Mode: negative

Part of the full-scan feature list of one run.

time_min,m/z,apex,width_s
4.77,475.180,4.1e0,4
4.78,665.139,3.0e0,5
4.79,353.103,4.7e1,5
4.79,718.283,3.1e1,4
4.79,371.114,2.0e1,3
4.79,856.335,8.1e0,3
4.79,173.868,8.1e0,3
4.79,341.098,5.7e1,4
4.79,661.992,1.5e1,3
4.80,542.004,5.7e1,3
4.80,193.048,3.6e1,5
4.80,132.862,5.1e0,3
4.81,544.006,3.3e1,4
4.81,604.054,3.2e1,5
4.81,539.344,1.3e1,6
4.81,329.125,4.1e0,4
4.81,306.085,4.1e0,6
4.82,753.224,3.9e1,4
4.82,195.064,2.1e1,10
4.82,823.313,6.1e0,4
4.83,146.936,9.1e0,5
4.84,415.199,2.4e1,3
4.84,345.103,1.6e1,4
4.84,702.086,1.4e1,4
4.84,206.973,1.4e1,5
4.84,134.870,8.2e0,4
4.85,102.950,2.1e1,6
4.85,183.015,2.1e1,9
4.85,447.058,1.6e1,3
4.85,173.872,8.1e0,2
4.86,155.105,2.0e1,3
4.88,455.037,5.7e1,2
4.88,116.930,5.5e1,6
4.88,505.135,5.2e1,4
4.89,747.050,4.8e1,4
4.89,720.072,2.2e1,4
4.89,489.947,2.0e1,5
4.90,740.060,5.6e1,3
4.90,1057.157,5.3e1,4
4.90,180.075,5.1e1,4
